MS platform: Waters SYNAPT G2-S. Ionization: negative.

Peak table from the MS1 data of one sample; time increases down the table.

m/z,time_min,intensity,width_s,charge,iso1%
297.022,1.17,3.2e2,13,-,-
309.023,1.17,2.8e2,12,-,-
200.056,1.19,4.8e3,4,-,-
115.040,1.19,3.7e3,6,-,-
346.056,1.19,3.6e3,3,-,-
206.996,1.19,3.2e3,3,-,-
156.066,1.19,1.7e3,4,-,-
211.002,1.19,1.2e3,3,-,-
497.116,1.19,9.4e2,4,-,-
361.115,1.19,7.4e2,4,-,-
234.044,1.19,6.8e2,3,-,-
546.097,1.19,6.6e2,4,-,-
121.029,1.19,4.8e2,10,-,-
295.043,1.19,3.2e2,4,-,-
491.124,1.19,2.7e2,7,-,-
218.067,1.20,4.2e3,4,-,-
493.084,1.20,2.5e3,4,-,-
272.078,1.20,1.8e3,4,-,-
412.986,1.20,1.6e3,3,-,-
329.052,1.20,1.6e3,4,-,-
254.067,1.20,1.6e3,5,-,-
227.104,1.20,1.5e3,6,-,-
196.986,1.20,5.0e2,4,-,-
127.040,1.20,4.7e2,8,-,-
335.045,1.20,4.7e2,11,-,-
254.981,1.20,3.3e2,5,-,-
260.024,1.22,3.5e3,5,-,-
170.046,1.22,2.4e3,4,-,-
622.190,1.22,1.7e3,6,-,-
345.179,1.22,1.6e3,3,-,-
271.083,1.22,1.5e3,5,-,-
206.038,1.22,8.2e2,7,-,-
218.014,1.22,6.7e2,6,-,-
126.056,1.22,6.0e2,7,-,-
117.019,1.22,3.7e2,5,-,-
124.040,1.22,3.7e2,11,-,-
168.030,1.22,2.9e2,4,-,-
162.023,1.24,3.8e3,7,1,9
226.988,1.24,1.5e3,9,-,-
170.082,1.24,1.5e3,4,-,-
158.925,1.24,1.3e3,9,-,-
230.067,1.24,1.1e3,8,-,-
629.057,1.24,5.9e2,7,-,-
260.077,1.24,5.2e2,12,-,-
485.124,1.24,5.1e2,6,-,-
176.935,1.24,3.0e2,13,-,-
167.035,1.25,3.7e3,4,-,-
222.992,1.25,3.4e3,5,-,-
389.109,1.25,3.2e3,3,-,-
217.989,1.25,3.0e3,6,-,-
148.973,1.25,2.9e3,6,-,-
277.003,1.25,1.9e3,3,-,-
191.056,1.25,1.7e3,3,-,-
172.061,1.25,1.6e3,5,-,-
231.099,1.25,1.0e3,6,-,-
271.009,1.25,9.7e2,6,-,-
123.009,1.25,9.0e2,7,-,-
202.966,1.25,8.5e2,6,-,-
145.050,1.25,6.5e2,7,-,-
212.057,1.25,5.9e2,4,-,-
203.020,1.25,3.8e2,8,-,-
216.982,1.25,3.6e2,6,-,-
136.016,1.25,3.1e2,8,-,-
188.986,1.27,4.3e3,5,-,-
336.910,1.27,4.0e3,8,1,13
117.055,1.27,2.9e3,6,-,-
184.061,1.27,2.4e3,5,-,-
362.051,1.27,2.1e3,5,-,-
139.040,1.27,1.7e3,7,-,-
298.954,1.27,1.7e3,7,-,-
183.028,1.27,1.0e3,13,-,-
124.016,1.27,1.0e3,7,-,-
343.067,1.27,8.7e2,4,-,-
136.040,1.27,8.6e2,5,-,-
614.243,1.27,7.9e2,5,-,-
259.094,1.27,7.5e2,8,-,-
355.068,1.27,7.0e2,19,-,-
137.023,1.27,5.0e2,8,-,-
202.072,1.29,3.0e3,6,1,13
101.024,1.29,2.6e3,5,-,-
481.071,1.29,2.1e3,6,-,-
243.098,1.29,1.8e3,4,-,-
231.992,1.29,1.8e3,5,-,-
158.082,1.29,7.0e2,6,-,-
295.130,1.29,6.9e2,9,-,-
203.973,1.29,5.4e2,8,-,-
133.050,1.29,4.8e2,5,-,-
140.071,1.29,4.5e2,12,-,-
491.004,1.29,4.4e2,8,-,-
154.050,1.29,3.9e2,8,-,-
346.051,1.29,3.2e2,7,-,-
300.950,1.29,2.4e2,5,-,-
657.099,1.32,4.3e3,4,-,-
344.040,1.32,4.2e3,4,-,-
479.084,1.32,3.9e3,5,1,29
258.992,1.32,1.8e3,5,-,-
263.022,1.32,1.6e3,6,-,-
130.087,1.32,1.3e3,8,-,-
303.029,1.32,8.1e2,6,-,-
134.047,1.32,7.1e2,6,-,-
296.117,1.32,4.5e2,9,-,-
340.068,1.32,3.0e2,12,-,-
476.074,1.32,2.5e2,9,-,-
383.120,1.33,2.4e3,12,-,-
281.028,1.33,1.8e3,7,-,-
250.039,1.33,1.7e3,5,-,-
150.042,1.33,1.3e3,3,-,-
147.066,1.33,1.2e3,10,-,-
471.929,1.33,1.1e3,7,-,-
232.029,1.33,1.1e3,6,-,-
179.035,1.33,9.2e2,5,-,-
135.031,1.33,8.8e2,6,-,-
470.096,1.33,6.1e2,7,-,-
384.982,1.33,5.4e2,3,-,-
194.991,1.33,4.4e2,6,-,-
390.986,1.33,3.9e2,5,-,-
512.069,1.35,1.9e3,7,1,25
283.068,1.35,1.5e3,7,-,-
323.098,1.35,8.4e2,12,-,-
273.062,1.35,5.7e2,7,-,-
287.088,1.35,3.2e2,12,-,-
534.050,1.35,2.7e2,7,-,-
243.051,1.35,2.4e2,6,-,-
186.077,1.37,4.5e3,6,1,8
142.087,1.37,1.7e3,5,-,-
248.971,1.37,1.5e3,5,-,-
280.086,1.37,9.8e2,5,-,-
114.092,1.37,8.6e2,5,-,-
169.014,1.37,6.9e2,5,-,-
651.101,1.37,5.0e2,5,-,-
206.048,1.37,2.9e2,7,-,-
141.019,1.39,8.2e2,4,-,-
281.089,1.39,7.2e2,4,-,-
269.126,1.39,5.7e2,4,-,-
515.063,1.39,4.7e2,10,-,-
331.068,1.39,4.3e2,8,-,-
410.074,1.39,4.1e2,5,-,-
234.992,1.40,4.2e3,4,-,-
358.078,1.40,4.1e3,4,-,-
252.055,1.40,3.7e3,4,-,-
200.002,1.40,1.1e3,5,-,-
663.136,1.40,9.3e2,6,-,-
193.035,1.40,6.2e2,9,-,-
341.049,1.40,5.1e2,9,-,-
422.073,1.40,2.5e2,10,-,-
173.093,1.42,4.6e3,4,-,-
326.052,1.42,2.9e3,4,-,-
144.066,1.42,2.6e3,4,-,-
278.070,1.42,1.3e3,5,-,-
379.034,1.42,1.1e3,4,-,-
301.103,1.42,9.1e2,5,-,-
338.052,1.42,8.3e2,9,-,-
226.071,1.42,2.4e2,6,-,-
432.986,1.44,3.3e3,5,-,-
493.085,1.44,1.9e3,3,-,-
343.916,1.44,1.6e3,11,-,-
188.093,1.44,7.6e2,3,-,-
213.124,1.44,4.9e2,4,-,-
202.018,1.44,4.5e2,4,-,-
387.112,1.44,2.7e2,6,-,-
263.023,1.45,3.8e3,5,-,-
170.046,1.45,2.7e3,6,-,-
241.083,1.45,1.5e3,4,-,-
334.113,1.45,1.2e3,7,-,-
327.131,1.45,1.1e3,11,-,-
126.056,1.45,1.1e3,6,-,-
290.088,1.45,1.1e3,8,-,-
210.039,1.45,9.0e2,7,-,-
341.109,1.45,8.8e2,14,-,-
141.055,1.45,8.4e2,6,-,-
226.013,1.45,5.5e2,4,-,-
342.084,1.45,4.2e2,8,-,-
431.112,1.45,3.9e2,7,-,-
452.086,1.45,2.6e2,8,-,-
424.038,1.47,3.2e3,5,1,16
205.071,1.47,2.6e3,5,-,-
340.067,1.47,2.3e3,4,-,-
232.029,1.47,2.0e3,7,-,-
172.098,1.47,1.4e3,6,-,-
375.129,1.47,1.3e3,4,-,-
398.146,1.47,1.2e3,6,-,-
387.093,1.47,9.4e2,8,-,-
259.093,1.47,7.4e2,10,-,-
241.047,1.47,5.7e2,8,-,-
238.076,1.47,4.6e2,9,-,-
202.108,1.47,4.3e2,7,-,-
249.065,1.47,3.2e2,5,-,-
188.002,1.50,4.7e3,5,1,10
125.024,1.50,4.7e3,5,-,-
245.060,1.50,2.2e3,4,-,-
299.077,1.50,1.5e3,4,-,-
286.093,1.50,1.5e3,4,-,-
313.057,1.50,1.4e3,5,-,-
519.100,1.50,1.1e3,7,-,-
292.141,1.50,2.8e2,8,-,-
337.054,1.50,2.5e2,7,-,-
278.000,1.52,2.7e3,5,-,-
379.034,1.52,1.7e3,5,-,-
219.078,1.52,1.6e3,4,-,-
145.098,1.52,1.5e3,4,-,-
157.077,1.52,1.2e3,3,-,-
278.999,1.52,8.9e2,4,-,-
809.255,1.52,6.5e2,7,-,-
276.054,1.52,3.6e2,12,-,-
377.110,1.52,3.1e2,5,-,-
187.007,1.53,4.5e3,6,-,-
265.093,1.53,4.5e3,8,1,9
213.088,1.53,3.0e3,4,-,-
490.114,1.53,2.8e3,4,-,-
120.012,1.53,2.8e3,3,-,-
135.045,1.53,1.6e3,6,-,-
179.035,1.53,1.4e3,8,-,-
369.141,1.53,1.3e3,4,-,-
467.092,1.53,9.7e2,3,-,-
200.985,1.53,6.7e2,6,-,-
345.131,1.53,5.6e2,3,-,-
540.974,1.53,3.0e2,4,-,-
321.080,1.53,2.8e2,6,-,-
203.997,1.55,3.9e3,4,-,-
251.113,1.55,2.1e3,3,-,-
192.981,1.55,1.8e3,5,-,-
227.055,1.55,1.6e3,9,-,-
171.066,1.55,1.5e3,8,-,-
389.109,1.55,9.4e2,6,-,-
121.029,1.55,9.3e2,18,-,-
274.129,1.55,9.3e2,6,-,-
266.033,1.55,8.8e2,9,-,-
208.989,1.55,7.6e2,5,-,-
300.120,1.55,6.2e2,9,-,-
216.995,1.55,5.7e2,4,-,-
254.991,1.55,5.5e2,11,-,-
307.052,1.55,4.8e2,9,-,-
598.247,1.55,4.8e2,8,-,-
318.132,1.55,3.7e2,7,-,-
154.014,1.55,3.2e2,8,-,-
275.071,1.55,3.1e2,8,-,-
394.076,1.55,2.8e2,17,-,-
162.023,1.57,4.6e3,4,-,-
440.083,1.57,1.9e3,5,-,-
331.097,1.57,1.9e3,3,-,-
273.062,1.57,1.5e3,3,-,-
354.082,1.57,1.0e3,4,-,-
293.033,1.57,9.2e2,6,-,-
145.051,1.57,9.0e2,4,-,-
435.080,1.57,7.8e2,4,-,-
128.071,1.57,6.9e2,8,-,-
254.067,1.57,3.3e2,9,-,-
552.159,1.57,3.2e2,10,-,-
220.976,1.59,3.7e3,5,-,-
172.061,1.59,2.0e3,8,-,-
243.051,1.59,8.2e2,8,-,-
177.009,1.59,7.6e2,4,-,-
447.115,1.59,5.1e2,5,-,-
141.019,1.59,4.9e2,4,-,-
100.076,1.59,4.5e2,17,-,-
290.034,1.59,3.7e2,7,-,-
246.992,1.60,4.6e3,4,-,-
160.061,1.60,4.3e3,3,-,-
244.083,1.60,3.4e3,4,-,-
158.082,1.60,3.1e3,6,-,-
184.061,1.60,3.0e3,4,-,-
116.071,1.60,2.1e3,6,-,-
359.063,1.60,2.0e3,6,-,-
128.035,1.60,1.9e3,4,-,-
418.131,1.60,1.2e3,11,-,-
625.160,1.60,6.6e2,10,-,-
381.050,1.60,6.5e2,8,-,-
372.044,1.62,4.4e3,3,-,-
267.074,1.62,3.4e3,3,-,-
178.053,1.62,2.5e3,4,-,-
160.040,1.62,1.9e3,3,-,-
232.082,1.62,1.9e3,9,-,-
497.115,1.62,1.3e3,10,-,-
127.040,1.62,9.4e2,3,-,-
410.074,1.62,9.4e2,4,-,-
490.062,1.62,4.4e2,4,-,-
302.082,1.64,2.2e3,3,-,-
642.133,1.64,2.2e3,7,-,-
220.993,1.64,1.7e3,9,-,-
213.088,1.64,1.5e3,5,-,-
245.060,1.64,1.3e3,13,-,-
452.084,1.64,1.1e3,3,-,-
239.067,1.64,1.1e3,7,-,-
234.992,1.64,1.0e3,5,-,-
335.099,1.64,8.1e2,7,-,-
179.055,1.64,7.0e2,8,-,-
379.035,1.64,6.9e2,7,-,-
292.050,1.64,5.6e2,9,-,-
149.025,1.64,4.7e2,7,-,-
196.061,1.64,3.8e2,10,-,-
185.046,1.64,3.5e2,7,-,-
250.076,1.65,3.8e3,5,-,-
143.035,1.65,3.4e3,4,-,-
305.045,1.65,2.6e3,5,1,13
435.078,1.65,2.5e3,7,-,-
382.118,1.65,1.6e3,7,-,-
413.166,1.65,1.5e3,5,-,-
340.069,1.65,1.4e3,6,-,-
353.110,1.65,9.7e2,8,-,-
203.056,1.65,7.0e2,12,-,-
165.067,1.65,6.5e2,8,-,-
242.068,1.65,6.2e2,8,-,-
200.056,1.65,6.0e2,10,-,-
653.154,1.65,5.6e2,8,-,-
274.095,1.65,4.7e2,9,-,-
191.092,1.65,4.6e2,13,-,-
163.040,1.65,4.0e2,7,-,-
291.071,1.65,3.9e2,7,-,-
273.062,1.68,3.7e3,5,-,-
281.125,1.68,3.7e3,5,-,-
347.098,1.68,3.4e3,4,-,-
286.093,1.68,2.0e3,6,-,-
213.041,1.68,1.4e3,5,-,-
582.254,1.68,1.3e3,5,-,-
268.082,1.68,1.1e3,7,-,-
145.014,1.68,1.1e3,19,-,-
257.077,1.68,1.0e3,7,-,-
323.098,1.68,7.2e2,13,-,-
201.040,1.68,7.0e2,8,-,-
369.043,1.68,6.6e2,11,-,-
156.066,1.68,5.4e2,10,-,-
314.052,1.68,3.5e2,5,-,-
296.101,1.70,3.1e3,5,1,21
115.040,1.70,2.9e3,6,-,-
288.018,1.70,2.1e3,5,-,-
415.088,1.70,2.0e3,6,-,-
101.060,1.70,1.2e3,8,-,-
169.014,1.70,8.7e2,11,-,-
299.040,1.70,8.6e2,9,-,-
405.142,1.70,8.1e2,8,-,-
206.977,1.70,8.1e2,6,-,-
387.130,1.70,6.7e2,6,-,-
470.098,1.70,4.5e2,10,-,-
166.051,1.70,3.9e2,9,-,-
230.013,1.72,3.7e3,5,-,-
471.163,1.72,3.5e3,3,1,22
243.135,1.72,3.1e3,6,-,-
129.055,1.72,2.8e3,4,-,-
491.105,1.72,2.3e3,3,-,-
291.018,1.72,2.2e3,4,-,-
419.120,1.72,1.7e3,8,-,-
260.023,1.72,1.3e3,5,-,-
283.043,1.72,1.2e3,7,-,-
375.091,1.72,9.5e2,10,-,-
491.142,1.72,9.4e2,10,-,-
380.103,1.72,6.6e2,8,-,-
307.099,1.72,5.9e2,8,-,-
356.099,1.72,5.0e2,16,-,-
173.009,1.73,3.7e3,4,-,-
202.072,1.73,3.5e3,5,-,-
227.067,1.73,2.0e3,4,-,-
246.098,1.73,1.7e3,4,-,-
103.003,1.73,1.6e3,7,-,-
246.007,1.73,1.6e3,11,-,-
256.082,1.73,1.4e3,4,-,-
117.019,1.73,1.1e3,4,-,-
351.129,1.73,9.7e2,18,-,-
445.099,1.73,8.4e2,9,-,-
169.050,1.73,7.0e2,9,-,-
155.035,1.73,5.8e2,16,-,-
265.083,1.75,4.7e3,3,-,-
294.065,1.75,4.6e3,4,-,-
277.084,1.75,3.9e3,6,-,-
183.066,1.75,3.9e3,4,-,-
347.146,1.75,3.2e3,8,-,-
151.039,1.75,2.9e3,6,-,-
425.075,1.75,2.5e3,4,-,-
306.066,1.75,2.5e3,4,-,-
331.102,1.75,2.0e3,6,-,-
218.013,1.75,1.7e3,5,-,-
377.108,1.75,1.5e3,6,-,-
271.991,1.75,1.2e3,12,-,-
157.013,1.75,1.2e3,13,-,-
533.151,1.75,9.0e2,5,-,-
271.046,1.75,8.9e2,12,-,-
187.108,1.77,4.5e3,4,-,-
162.023,1.77,4.3e3,9,-,-
341.089,1.77,3.8e3,7,-,-
366.083,1.77,3.5e3,5,-,-
345.083,1.77,3.4e3,5,-,-
232.028,1.77,3.2e3,7,-,-
276.055,1.77,3.0e3,5,1,17
319.060,1.77,2.3e3,8,-,-
373.114,1.77,2.2e3,13,-,-
563.161,1.77,2.2e3,5,-,-
323.135,1.77,2.0e3,4,-,-
341.147,1.77,1.6e3,6,-,-
273.109,1.77,1.6e3,4,-,-
364.106,1.77,1.4e3,7,-,-
288.109,1.77,1.4e3,9,-,-
198.076,1.77,1.3e3,9,-,-
283.130,1.77,1.2e3,10,-,-
435.024,1.77,1.1e3,14,-,-
261.055,1.77,1.0e3,10,-,-
243.993,1.77,1.0e3,7,-,-
222.973,1.77,8.5e2,4,-,-
287.035,1.77,7.4e2,9,-,-
439.055,1.77,4.6e2,8,-,-
413.108,1.79,4.6e3,4,1,37
178.984,1.79,3.3e3,7,-,-
